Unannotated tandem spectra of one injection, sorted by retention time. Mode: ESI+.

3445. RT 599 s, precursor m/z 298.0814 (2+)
over 20%: m/z 300.0616
5 to 20%: m/z 284.0303, 282.0504
up to 5%: m/z 267.9986, 91.0571, 73.0466, 283.0290

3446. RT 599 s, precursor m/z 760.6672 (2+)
over 20%: m/z 60.0557, 184.0736
5 to 20%: m/z 577.4331, 86.0963, 695.7925, 227.7364, 569.5587, 180.5979, 170.2531, 272.8155, 127.9851, 100.1033, 91.9320

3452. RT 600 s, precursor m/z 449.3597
over 20%: m/z 449.3582
5 to 20%: m/z 436.3392, 139.1750, 58.9294

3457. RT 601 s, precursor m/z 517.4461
over 20%: m/z 208.0054, 171.0137, 229.9946, 315.7814, 109.1233, 201.8105, 134.9748

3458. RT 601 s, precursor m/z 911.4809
over 20%: m/z 509.2018, 124.9372
5 to 20%: m/z 750.4359, 784.5261, 69.0333, 483.4468, 131.8805, 143.8780, 66.9469

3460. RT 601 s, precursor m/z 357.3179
over 20%: m/z 95.0157, 77.0053
5 to 20%: m/z 117.0728, 105.0365, 61.0103, 79.0209, 75.0260, 93.0364, 101.0595
up to 5%: m/z 71.0856, 123.0418, 209.0788, 89.0090, 266.7386, 113.0265, 55.0544

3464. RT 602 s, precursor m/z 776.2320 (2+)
over 20%: m/z 355.0694, 184.0729, 285.0091, 299.0622, 359.0282, 91.0573, 73.0468, 167.0553, 223.0635, 225.0426
5 to 20%: m/z 74.0963, 149.0457, 739.7967, 281.0530, 202.5082, 351.3908, 367.7314, 539.9437, 172.8830, 83.3827, 101.9258, 62.8114, 75.6263, 68.2270, 87.8285, 95.5057, 71.1406

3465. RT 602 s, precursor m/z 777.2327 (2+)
over 20%: m/z 184.0732, 299.0594, 355.0672, 91.0572, 360.0259, 359.0276, 356.0686, 223.0618, 73.0466, 286.0092, 285.0083, 300.0614, 167.0561
5 to 20%: m/z 225.0424, 354.8534, 272.4433, 550.2462, 65.7583, 545.0263, 199.7489, 133.9073, 83.5831, 77.2486, 195.3855, 104.7834, 150.0905, 59.5853, 89.1250, 69.5913

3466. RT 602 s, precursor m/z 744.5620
over 20%: m/z 550.5194, 184.0733, 324.3243, 306.3134
5 to 20%: m/z 532.5062, 244.2286, 198.9581, 302.9500, 60.0555, 60.0446, 485.7501, 53.0077

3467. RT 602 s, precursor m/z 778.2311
over 20%: m/z 91.0571, 299.0606, 73.0467, 355.0690, 184.0729, 357.0678, 285.0081, 359.0265, 300.0611, 746.3815, 185.0766, 195.0833, 273.1818, 232.0986

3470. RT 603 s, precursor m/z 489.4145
over 20%: m/z 377.1837, 263.9273, 59.2677

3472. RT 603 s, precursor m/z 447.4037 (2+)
over 20%: m/z 89.0596, 57.0701, 133.0856, 71.0854, 85.1010
5 to 20%: m/z 451.7305, 291.9106, 361.4158, 167.6357, 127.4923, 91.9917, 149.1182, 156.5502, 54.3332, 70.5239, 110.4671

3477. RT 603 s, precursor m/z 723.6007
over 20%: m/z 723.5995
5 to 20%: m/z 184.0735, 536.0299, 172.8309
up to 5%: m/z 249.7754

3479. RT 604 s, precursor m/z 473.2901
over 20%: m/z 473.2879, 313.1641, 185.0292, 171.0136, 169.0338, 153.0395, 357.1442, 187.0266, 329.1589, 269.8207, 354.6895, 171.0312, 109.1126, 155.0357, 316.1079, 145.1932, 91.9672
5 to 20%: m/z 55.9325

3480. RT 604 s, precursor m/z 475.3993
over 20%: m/z 171.0139, 363.1704
5 to 20%: m/z 91.9981, 469.1792, 449.1591, 64.9774, 245.0333, 138.9955

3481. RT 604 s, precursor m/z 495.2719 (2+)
over 20%: m/z 495.2720
5 to 20%: m/z 125.7294, 206.9814, 350.5067, 86.3009, 331.8671, 107.5296, 307.2888, 197.6196, 154.3789, 54.5193, 215.3547, 79.2455, 230.6439, 65.9644, 60.5268, 57.7017

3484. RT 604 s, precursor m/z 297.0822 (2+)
over 20%: m/z 299.0609
5 to 20%: m/z 283.0297, 281.0500
up to 5%: m/z 266.9982, 91.0572, 225.0424, 73.0466

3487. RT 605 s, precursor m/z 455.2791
over 20%: m/z 185.0294, 169.0344, 313.1641, 153.0396, 167.0188, 171.0136, 151.0239
5 to 20%: m/z 329.1584, 311.1485, 153.0032, 91.0541, 155.0190
up to 5%: m/z 313.1285, 105.0695, 137.0082, 263.1274, 135.0285, 297.1342, 207.8952, 287.7392, 354.9998, 84.9710, 279.1240

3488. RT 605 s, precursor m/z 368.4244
over 20%: m/z 368.4240
up to 5%: m/z 60.0808, 283.0692, 72.0613, 179.8636, 158.8999, 59.9202, 81.1122

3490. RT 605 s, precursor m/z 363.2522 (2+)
over 20%: m/z 149.0231, 57.0700
up to 5%: m/z 99.1165

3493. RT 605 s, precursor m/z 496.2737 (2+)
over 20%: m/z 496.2713, 510.3363, 304.5093, 305.7013, 319.7234, 455.4487, 197.4799, 121.0587, 68.1562, 124.1228, 62.8754, 114.4598, 65.2467
5 to 20%: m/z 57.4244

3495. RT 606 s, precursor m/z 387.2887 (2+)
over 20%: m/z 95.0851, 67.0544, 79.0540, 93.0695, 387.2886, 104.9922, 91.0541, 64.9774, 369.3889, 81.0696, 105.0696, 83.0853, 143.8963, 69.0698, 109.1011, 222.9664, 119.0852, 107.0853, 91.0740, 221.9966, 131.0855, 57.0336, 245.0587, 171.5347, 225.3525, 87.4985
5 to 20%: m/z 89.0817, 61.0826, 213.0322, 93.5070, 75.6184, 57.0698, 58.0538

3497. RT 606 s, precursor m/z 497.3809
over 20%: m/z 497.3795, 91.9922, 398.6618
5 to 20%: m/z 53.0191

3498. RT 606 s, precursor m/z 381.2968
over 20%: m/z 214.9854, 309.0515, 343.8924, 91.8662, 139.1712, 271.9169, 68.0926, 62.9818

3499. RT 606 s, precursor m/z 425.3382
over 20%: m/z 425.3383
5 to 20%: m/z 365.1046
up to 5%: m/z 203.0518, 145.0484, 283.9149, 138.8279, 103.0033, 288.8660

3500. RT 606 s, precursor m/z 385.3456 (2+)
over 20%: m/z 367.3353, 159.1165, 385.3445, 95.0854, 324.3256, 81.0695, 105.0695, 67.0543, 79.0541, 133.1009, 109.1007, 93.0697, 213.1627, 107.0854, 145.1010, 131.0855
5 to 20%: m/z 135.1166, 91.0541, 173.1322, 255.2107, 147.1164, 287.1246, 119.0851, 161.1321, 69.0698, 187.1476, 111.1166, 57.0700, 241.1951, 199.1476, 201.1637, 121.1009, 83.0853, 71.0855, 97.1010, 123.1165

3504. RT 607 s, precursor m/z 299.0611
over 20%: m/z 285.0276, 283.0475, 299.0620, 268.9964
5 to 20%: m/z 91.0571, 73.0467, 267.0156, 227.0393
up to 5%: m/z 177.1007, 142.1700, 196.9650, 62.9817

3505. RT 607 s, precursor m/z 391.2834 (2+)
over 20%: m/z 149.0230
5 to 20%: m/z 71.0854, 57.0700, 167.0335
up to 5%: m/z 172.9926, 156.9976

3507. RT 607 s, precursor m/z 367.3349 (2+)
over 20%: m/z 367.3355, 159.1164, 105.0697, 95.0855
5 to 20%: m/z 81.0698, 147.1167, 109.1012, 173.1322, 145.1009, 213.1636, 161.1319, 205.0571, 135.1165, 241.1949, 69.0698, 133.1014, 121.1012, 131.0851, 119.0854, 83.0854, 203.0524, 201.1631, 214.9845, 255.2096, 97.1013, 149.1320, 185.1323, 187.1490, 215.1798, 71.0854, 57.0700, 199.1488, 123.1168, 107.0854, 93.0693, 227.1819

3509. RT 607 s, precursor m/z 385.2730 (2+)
over 20%: m/z 367.3353, 159.1165, 81.0698, 95.0855, 105.0698, 213.1634, 173.1322, 109.1011, 145.1009, 133.1010, 147.1164, 83.0853
5 to 20%: m/z 161.1325, 324.3253, 107.0855, 67.0543, 119.0851, 201.1637, 241.1944, 97.1011, 135.1167, 187.1475, 93.0698, 123.1167, 71.0856, 57.0700, 255.2103, 177.1276, 69.0699, 227.1796, 121.1010, 199.1475, 215.1784, 131.0851, 149.1321, 91.0542

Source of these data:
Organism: Homo sapiens
Instrument: Thermo Q Exactive Orbitrap
Preparation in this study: Cells washed with saline, scraped into cold methanol with internal standards; polar lipids analysed on a C18 column (A549 also on C30), positive mode, Q Exactive Orbitrap, full scan 220-2500 m/z at 140,000 resolution.
Treatment: 13C3 serine tracer
Genotype: wild type
Time: 24 hours
Material: lung cancer cells
Strain: A549
Method: reversed phase C18, positive mode
Study: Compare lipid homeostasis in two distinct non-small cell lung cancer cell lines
